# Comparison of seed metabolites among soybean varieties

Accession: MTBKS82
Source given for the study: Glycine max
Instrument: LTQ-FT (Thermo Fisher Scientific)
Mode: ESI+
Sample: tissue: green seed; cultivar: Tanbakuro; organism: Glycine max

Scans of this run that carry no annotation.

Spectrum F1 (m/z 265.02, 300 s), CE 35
223.99 / 100;
225.02 / 18;
241.81 / 19;
242.92 / 4

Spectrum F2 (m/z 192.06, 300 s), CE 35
150.05 / 25;
150.99 / 100;
152.00 / 10

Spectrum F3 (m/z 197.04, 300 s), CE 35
151.02 / 100;
156.07 / 1

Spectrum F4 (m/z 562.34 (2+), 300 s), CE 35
400.49 / 16;
432.21 / 8;
433.04 / 7;
441.57 / 5;
474.87 / 9;
475.68 / 10;
483.99 / 5;
531.67 / 16;
532.53 / 6;
533.66 / 100;
534.57 / 30;
553.60 / 16;
554.49 / 4;
799.43 / 6;
800.53 / 5;
856.50 / 14;
857.53 / 8;
858.54 / 6

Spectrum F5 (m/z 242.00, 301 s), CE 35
223.97 / 100;
225.04 / 3;
241.81 / 8

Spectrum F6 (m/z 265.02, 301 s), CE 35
223.96 / 100;
224.97 / 16;
241.82 / 19;
242.87 / 3

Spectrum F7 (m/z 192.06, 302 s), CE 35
150.04 / 35;
151.00 / 100;
151.96 / 9;
168.76 / 1

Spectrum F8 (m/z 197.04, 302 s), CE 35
151.06 / 100;
168.75 / 1

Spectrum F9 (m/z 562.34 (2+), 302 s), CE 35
210.25 / 3;
307.22 / 5;
400.58 / 17;
401.51 / 4;
432.55 / 7;
441.56 / 5;
475.09 / 17;
476.11 / 8;
484.61 / 4;
531.65 / 18;
532.58 / 8;
533.65 / 100;
534.54 / 34;
553.63 / 15;
799.42 / 7;
856.53 / 15;
857.54 / 9;
858.59 / 4

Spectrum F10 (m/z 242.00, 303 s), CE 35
200.01 / 1;
223.96 / 100;
224.95 / 6;
241.81 / 8

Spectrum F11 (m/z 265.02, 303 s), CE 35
223.95 / 100;
224.97 / 18;
241.78 / 20;
242.89 / 4

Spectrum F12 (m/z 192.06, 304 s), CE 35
150.03 / 40;
151.04 / 100;
152.01 / 16

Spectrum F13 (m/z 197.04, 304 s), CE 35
151.08 / 100

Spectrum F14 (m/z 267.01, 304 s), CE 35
224.01 / 6;
225.03 / 95;
225.95 / 100;
226.96 / 12;
242.39 / 6;
243.10 / 15;
243.93 / 18;
244.94 / 2;
249.18 / 1

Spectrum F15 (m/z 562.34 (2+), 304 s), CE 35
307.30 / 5;
400.52 / 18;
432.56 / 10;
441.53 / 5;
475.21 / 19;
475.94 / 5;
483.74 / 3;
484.73 / 4;
531.74 / 21;
533.53 / 100;
534.48 / 28;
535.10 / 6;
553.62 / 13;
799.36 / 6;
800.36 / 3;
856.42 / 13;
857.53 / 8;
858.58 / 5

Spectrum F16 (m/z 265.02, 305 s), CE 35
223.95 / 100;
224.97 / 18;
241.82 / 18;
242.89 / 3

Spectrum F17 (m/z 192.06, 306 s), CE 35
150.04 / 46;
151.00 / 100;
151.96 / 16

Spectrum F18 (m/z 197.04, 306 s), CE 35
150.97 / 100

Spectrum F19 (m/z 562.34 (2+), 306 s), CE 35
210.17 / 4;
307.27 / 4;
400.54 / 18;
401.59 / 4;
432.30 / 7;
433.06 / 4;
441.22 / 5;
474.83 / 9;
475.64 / 10;
483.88 / 3;
531.68 / 17;
533.57 / 100;
534.56 / 30;
553.62 / 14;
799.49 / 6;
856.52 / 13;
857.54 / 8;
858.49 / 3

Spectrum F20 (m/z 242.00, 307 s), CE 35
200.04 / 1;
224.00 / 100;
225.02 / 3;
241.73 / 8

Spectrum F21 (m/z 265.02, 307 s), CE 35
223.92 / 100;
225.01 / 21;
241.83 / 20;
242.81 / 4

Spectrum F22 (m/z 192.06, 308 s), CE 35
150.03 / 68;
151.01 / 100;
151.96 / 24

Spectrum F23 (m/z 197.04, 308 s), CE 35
150.98 / 100;
155.98 / 1;
168.62 / 1

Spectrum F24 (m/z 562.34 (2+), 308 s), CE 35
307.39 / 5;
400.57 / 22;
401.57 / 4;
432.60 / 11;
442.04 / 4;
475.11 / 15;
483.70 / 4;
531.62 / 19;
532.55 / 8;
533.64 / 100;
534.57 / 36;
553.61 / 17;
554.45 / 4;
799.40 / 4;
800.47 / 4;
856.47 / 16;
857.57 / 8;
858.58 / 5

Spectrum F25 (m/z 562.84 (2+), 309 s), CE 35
307.33 / 10;
400.57 / 25;
401.53 / 6;
432.47 / 15;
441.15 / 8;
475.18 / 29;
476.26 / 7;
483.76 / 7;
484.82 / 8;
531.69 / 41;
533.30 / 100;
533.97 / 79;
534.59 / 44;
553.55 / 23;
799.39 / 9;
856.48 / 27;
857.54 / 14;
858.45 / 10

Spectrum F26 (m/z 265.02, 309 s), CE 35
223.98 / 100;
225.07 / 21;
241.16 / 2;
241.80 / 16;
242.76 / 4

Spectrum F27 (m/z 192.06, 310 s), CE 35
149.99 / 89;
151.02 / 100;
151.96 / 41;
167.83 / 1;
168.74 / 1;
170.05 / 2;
170.89 / 2

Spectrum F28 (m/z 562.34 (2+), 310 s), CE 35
307.29 / 4;
400.52 / 18;
432.26 / 7;
433.01 / 7;
441.60 / 5;
474.81 / 9;
475.47 / 10;
476.09 / 5;
484.18 / 4;
531.62 / 23;
532.58 / 8;
533.63 / 100;
534.54 / 30;
553.65 / 15;
799.50 / 5;
856.47 / 14;
857.52 / 10;
858.57 / 5

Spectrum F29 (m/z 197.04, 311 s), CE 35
151.01 / 100;
156.13 / 1

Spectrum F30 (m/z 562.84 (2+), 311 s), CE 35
307.40 / 7;
400.56 / 20;
401.43 / 7;
432.47 / 15;
475.07 / 24;
476.07 / 10;
531.61 / 27;
532.47 / 10;
533.36 / 83;
534.13 / 100;
535.17 / 16;
553.33 / 12;
554.08 / 13;
799.40 / 7;
800.46 / 5;
856.50 / 18;
857.54 / 12;
858.57 / 7

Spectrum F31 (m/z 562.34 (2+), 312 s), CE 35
307.34 / 6;
400.47 / 19;
432.39 / 9;
433.37 / 4;
441.12 / 6;
442.18 / 4;
475.03 / 14;
476.10 / 6;
484.04 / 5;
531.39 / 12;
532.13 / 10;
533.57 / 100;
534.65 / 27;
553.66 / 15;
799.49 / 6;
856.43 / 10;
857.53 / 7;
858.54 / 3

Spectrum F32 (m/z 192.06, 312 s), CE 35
150.02 / 100;
151.01 / 60;
152.01 / 48;
168.02 / 2;
170.10 / 7;
171.21 / 4;
172.08 / 2;
172.98 / 3;
178.75 / 1;
179.75 / 1;
180.78 / 2

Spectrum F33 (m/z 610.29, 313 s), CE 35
195.24 / 17;
224.23 / 4;
236.17 / 8;
365.31 / 17;
366.35 / 5;
368.18 / 11;
395.18 / 4;
396.51 / 13;
397.32 / 100;
398.30 / 29;
399.33 / 6;
436.27 / 15;
437.39 / 3;
448.26 / 93;
449.28 / 24;
450.34 / 4;
577.36 / 27;
578.39 / 9

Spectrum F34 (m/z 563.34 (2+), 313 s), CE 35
307.32 / 5;
400.46 / 14;
401.57 / 6;
432.61 / 12;
441.26 / 5;
475.06 / 17;
475.94 / 5;
484.10 / 4;
498.21 / 3;
531.68 / 17;
533.55 / 100;
534.57 / 33;
553.60 / 15;
554.54 / 4;
799.43 / 5;
800.43 / 5;
856.40 / 14;
857.50 / 8

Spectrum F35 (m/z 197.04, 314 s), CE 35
69.05 / 5;
79.11 / 3;
81.05 / 4;
83.04 / 8;
93.12 / 6;
95.10 / 6;
97.19 / 9;
107.10 / 5;
121.14 / 6;
128.15 / 3;
135.12 / 5;
151.05 / 100;
156.04 / 7;
175.35 / 13;
176.36 / 3;
177.93 / 4;
179.07 / 5;
180.16 / 4

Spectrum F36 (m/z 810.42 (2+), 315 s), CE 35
666.20 / 15;
679.83 / 35;
680.53 / 33;
722.46 / 10;
723.20 / 5;
727.69 / 6;
736.63 / 100;
737.55 / 14;
788.16 / 10;
788.95 / 6;
793.04 / 5;
793.77 / 6;
994.59 / 5;
1065.47 / 8;
1164.56 / 17;
1165.54 / 10;
1166.63 / 7;
1221.58 / 7

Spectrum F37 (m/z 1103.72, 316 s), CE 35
485.37 / 14;
486.32 / 10;
536.34 / 5;
607.38 / 11;
647.36 / 17;
648.33 / 5;
665.29 / 100;
666.37 / 34;
667.31 / 6;
834.44 / 7;
891.51 / 4;
892.46 / 13;
893.57 / 7;
1043.46 / 37;
1044.49 / 21;
1045.36 / 5;
1083.65 / 26;
1084.68 / 17

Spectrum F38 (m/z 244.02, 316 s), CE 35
202.06 / 4;
202.97 / 100;
203.96 / 2;
220.71 / 4;
225.25 / 1;
226.36 / 1

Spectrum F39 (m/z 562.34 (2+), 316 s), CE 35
307.42 / 12;
400.61 / 36;
432.21 / 14;
432.97 / 19;
441.36 / 13;
475.09 / 27;
475.88 / 10;
484.18 / 9;
485.06 / 10;
531.63 / 50;
533.31 / 87;
534.08 / 100;
534.97 / 9;
553.76 / 48;
554.53 / 20;
856.58 / 22;
857.62 / 13;
858.57 / 10

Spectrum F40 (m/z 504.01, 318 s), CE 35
327.68 / 2;
364.88 / 9;
377.87 / 1;
404.84 / 13;
407.13 / 1;
419.92 / 1;
444.73 / 3;
457.16 / 1;
462.86 / 100;
479.96 / 2;
485.13 / 6;
486.08 / 2

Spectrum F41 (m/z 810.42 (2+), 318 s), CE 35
666.05 / 9;
680.10 / 59;
680.97 / 7;
722.57 / 24;
723.53 / 7;
727.56 / 7;
728.47 / 5;
736.63 / 100;
737.49 / 17;
787.85 / 7;
788.64 / 13;
793.27 / 8;
994.56 / 5;
1065.57 / 9;
1164.62 / 21;
1165.66 / 9;
1221.64 / 5;
1222.76 / 6

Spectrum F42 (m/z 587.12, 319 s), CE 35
293.09 / 1;
390.97 / 15;
488.85 / 100;
489.69 / 1;
553.59 / 2

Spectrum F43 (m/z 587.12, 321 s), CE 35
293.07 / 1;
390.98 / 17;
488.90 / 100;
489.79 / 3;
553.62 / 2

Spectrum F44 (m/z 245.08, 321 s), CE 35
113.13 / 1;
147.20 / 100;
203.01 / 90;
203.97 / 31;
204.89 / 2;
216.12 / 1;
220.83 / 2;
221.62 / 1;
226.27 / 3;
227.15 / 2

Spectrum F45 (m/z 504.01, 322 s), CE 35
147.09 / 3;
148.28 / 1;
352.70 / 4;
364.90 / 3;
390.18 / 7;
402.88 / 18;
404.88 / 100;
405.90 / 23;
406.93 / 13;
423.58 / 3;
444.67 / 5;
454.05 / 6;
462.32 / 6;
463.06 / 54;
479.80 / 8;
480.50 / 7;
485.16 / 17;
485.85 / 9

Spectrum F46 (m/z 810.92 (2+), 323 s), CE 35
666.01 / 20;
679.80 / 35;
680.52 / 38;
722.65 / 16;
727.66 / 8;
736.64 / 100;
737.50 / 22;
787.86 / 13;
788.55 / 12;
793.51 / 11;
994.46 / 6;
1065.58 / 12;
1066.64 / 7;
1164.54 / 20;
1165.65 / 12;
1166.78 / 4;
1221.68 / 11;
1222.67 / 6

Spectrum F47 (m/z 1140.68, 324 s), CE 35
914.58 / 2;
915.56 / 1;
1010.44 / 4;
1011.64 / 3;
1012.66 / 1;
1053.61 / 3;
1054.66 / 2;
1055.76 / 1;
1081.61 / 100;
1082.65 / 56;
1083.68 / 19;
1084.81 / 6;
1111.67 / 2;
1112.77 / 2;
1121.62 / 38;
1122.67 / 22;
1123.70 / 9;
1124.70 / 2

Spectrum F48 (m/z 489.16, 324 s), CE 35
147.19 / 7;
292.96 / 25;
311.31 / 2;
332.94 / 2;
342.38 / 2;
343.07 / 12;
344.12 / 2;
351.94 / 3;
353.11 / 3;
354.92 / 2;
391.06 / 100;
391.88 / 2;
405.93 / 9;
441.83 / 3;
442.99 / 3;
444.07 / 3;
470.00 / 1;
471.07 / 2

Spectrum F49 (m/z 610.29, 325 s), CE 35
192.29 / 4;
195.10 / 17;
236.20 / 8;
348.48 / 4;
365.29 / 13;
368.22 / 13;
395.34 / 4;
396.37 / 11;
397.29 / 89;
398.28 / 22;
399.35 / 4;
434.43 / 4;
436.22 / 17;
448.29 / 100;
449.28 / 21;
450.32 / 4;
577.35 / 19;
578.34 / 9

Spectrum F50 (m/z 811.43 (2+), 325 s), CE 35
665.77 / 14;
666.66 / 12;
680.13 / 68;
681.15 / 14;
722.66 / 15;
723.56 / 7;
736.58 / 100;
737.43 / 19;
738.06 / 7;
788.24 / 17;
793.25 / 5;
793.96 / 5;
1065.54 / 6;
1066.71 / 8;
1164.62 / 22;
1165.60 / 11;
1221.66 / 9;
1222.64 / 7

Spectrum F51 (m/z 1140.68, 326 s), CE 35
879.59 / 1;
914.61 / 2;
1010.62 / 5;
1011.65 / 2;
1053.61 / 3;
1054.73 / 2;
1055.72 / 2;
1078.87 / 1;
1081.68 / 100;
1082.63 / 53;
1083.61 / 23;
1084.63 / 6;
1111.60 / 3;
1112.66 / 2;
1121.69 / 38;
1122.68 / 19;
1123.63 / 9;
1124.78 / 3

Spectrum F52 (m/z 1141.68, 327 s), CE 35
914.53 / 1;
1010.58 / 5;
1011.65 / 2;
1012.73 / 1;
1053.63 / 3;
1054.69 / 3;
1055.69 / 1;
1081.61 / 100;
1082.71 / 58;
1083.70 / 27;
1084.65 / 8;
1085.68 / 1;
1111.69 / 3;
1112.73 / 2;
1121.70 / 36;
1122.72 / 24;
1123.71 / 10;
1124.64 / 2

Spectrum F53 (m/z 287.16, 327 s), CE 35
123.02 / 100;
125.13 / 12;
147.23 / 6;
157.13 / 8;
169.97 / 13;
175.19 / 38;
185.33 / 14;
186.99 / 6;
213.00 / 7;
219.01 / 7;
223.41 / 15;
242.20 / 11;
244.05 / 12;
245.86 / 12;
248.38 / 7;
261.10 / 5;
269.33 / 26;
277.36 / 10

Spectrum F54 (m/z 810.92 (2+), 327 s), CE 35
642.54 / 10;
666.03 / 10;
680.01 / 58;
680.85 / 16;
681.64 / 7;
722.44 / 9;
723.13 / 12;
727.88 / 8;
736.59 / 100;
737.47 / 26;
788.22 / 26;
793.26 / 9;
1065.46 / 11;
1066.77 / 6;
1164.62 / 20;
1165.72 / 11;
1221.71 / 8;
1222.99 / 8

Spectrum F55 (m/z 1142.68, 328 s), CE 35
880.66 / 1;
915.78 / 1;
1011.55 / 3;
1012.52 / 3;
1054.50 / 2;
1055.72 / 2;
1056.62 / 1;
1082.62 / 100;
1083.66 / 41;
1084.66 / 16;
1085.70 / 3;
1112.72 / 4;
1113.79 / 1;
1122.64 / 38;
1123.64 / 19;
1124.64 / 6;
1125.74 / 1

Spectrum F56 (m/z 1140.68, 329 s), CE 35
879.77 / 1;
914.65 / 1;
1010.63 / 3;
1011.65 / 2;
1053.67 / 4;
1054.73 / 3;
1055.75 / 1;
1081.64 / 100;
1082.63 / 60;
1083.64 / 23;
1084.67 / 6;
1111.76 / 2;
1112.74 / 2;
1121.66 / 42;
1122.60 / 24;
1123.62 / 12;
1124.76 / 3

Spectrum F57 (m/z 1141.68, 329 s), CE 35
914.64 / 2;
1010.50 / 3;
1011.64 / 3;
1012.64 / 1;
1053.59 / 3;
1054.73 / 3;
1055.72 / 1;
1081.69 / 100;
1082.70 / 58;
1083.67 / 24;
1084.63 / 7;
1085.73 / 1;
1111.69 / 3;
1112.64 / 1;
1121.76 / 36;
1122.65 / 25;
1123.68 / 8;
1124.65 / 3

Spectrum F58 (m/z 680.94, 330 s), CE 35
289.09 / 2;
318.96 / 21;
383.13 / 12;
401.13 / 28;
402.13 / 2;
406.90 / 7;
420.86 / 2;
437.01 / 20;
439.00 / 11;
455.01 / 3;
500.86 / 7;
518.95 / 100;
520.03 / 11;
569.06 / 17;
597.95 / 2;
637.89 / 12;
638.99 / 2;
662.89 / 2

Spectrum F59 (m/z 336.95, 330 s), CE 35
156.92 / 12;
174.94 / 46;
217.01 / 2;
247.03 / 2;
259.09 / 2;
277.07 / 9;
319.02 / 100;
320.08 / 7

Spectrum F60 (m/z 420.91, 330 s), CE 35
374.93 / 100;
401.11 / 1;
402.13 / 2

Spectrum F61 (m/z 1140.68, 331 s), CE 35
879.56 / 1;
970.48 / 1;
1010.62 / 5;
1011.64 / 3;
1053.62 / 3;
1054.70 / 2;
1056.72 / 1;
1081.67 / 100;
1082.66 / 61;
1083.63 / 23;
1084.76 / 5;
1093.71 / 1;
1111.62 / 3;
1112.78 / 2;
1121.69 / 34;
1122.67 / 22;
1123.77 / 8;
1124.70 / 3

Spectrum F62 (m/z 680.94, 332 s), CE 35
289.00 / 3;
319.01 / 20;
383.10 / 11;
401.02 / 39;
402.08 / 3;
406.94 / 8;
418.46 / 3;
420.15 / 4;
437.03 / 27;
439.06 / 10;
500.78 / 7;
501.96 / 3;
518.87 / 100;
520.00 / 11;
569.02 / 18;
634.68 / 4;
637.98 / 15;
661.29 / 3

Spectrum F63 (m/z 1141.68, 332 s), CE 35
879.51 / 2;
914.60 / 2;
1010.54 / 4;
1011.53 / 2;
1012.66 / 2;
1053.74 / 3;
1054.75 / 3;
1055.72 / 1;
1081.65 / 100;
1082.66 / 62;
1083.65 / 25;
1084.61 / 7;
1085.77 / 1;
1111.68 / 3;
1121.65 / 33;
1122.65 / 23;
1123.63 / 10;
1124.75 / 3

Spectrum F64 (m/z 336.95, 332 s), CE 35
156.94 / 10;
174.89 / 57;
217.02 / 4;
247.05 / 2;
258.98 / 1;
276.96 / 8;
301.03 / 1;
319.00 / 100;
320.07 / 6

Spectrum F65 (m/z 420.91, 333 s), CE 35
337.04 / 2;
348.19 / 2;
374.94 / 100;
401.17 / 4;
402.20 / 7;
403.37 / 1

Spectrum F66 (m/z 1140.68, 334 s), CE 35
914.54 / 2;
1010.63 / 5;
1011.66 / 2;
1012.70 / 1;
1053.68 / 4;
1054.69 / 2;
1055.64 / 1;
1081.64 / 100;
1082.65 / 55;
1083.68 / 19;
1084.77 / 6;
1093.50 / 2;
1111.67 / 2;
1112.74 / 1;
1121.65 / 35;
1122.73 / 23;
1123.74 / 8;
1124.69 / 2

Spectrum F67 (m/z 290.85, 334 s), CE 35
122.98 / 3;
206.88 / 100;
207.94 / 2

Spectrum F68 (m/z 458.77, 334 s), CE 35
206.85 / 17;
290.82 / 100;
291.92 / 2;
338.88 / 2;
348.18 / 2;
374.68 / 31;
398.78 / 6

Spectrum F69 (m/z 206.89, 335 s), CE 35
122.94 / 100;
123.96 / 1

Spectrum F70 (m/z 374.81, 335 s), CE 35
212.97 / 2;
255.05 / 2;
290.78 / 100;
308.01 / 17;
315.04 / 2

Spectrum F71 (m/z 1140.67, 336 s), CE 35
879.74 / 1;
914.71 / 1;
1010.49 / 5;
1011.67 / 3;
1053.69 / 3;
1054.60 / 2;
1055.68 / 1;
1081.62 / 100;
1082.66 / 56;
1083.65 / 20;
1084.69 / 6;
1093.87 / 1;
1111.64 / 2;
1112.67 / 1;
1121.66 / 37;
1122.65 / 22;
1123.74 / 9;
1124.78 / 2

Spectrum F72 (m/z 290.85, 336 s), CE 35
123.04 / 3;
206.87 / 100;
207.98 / 2

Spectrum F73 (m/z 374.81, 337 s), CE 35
212.97 / 1;
290.82 / 100;
308.12 / 19;
315.00 / 1

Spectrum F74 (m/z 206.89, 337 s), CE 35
122.91 / 100
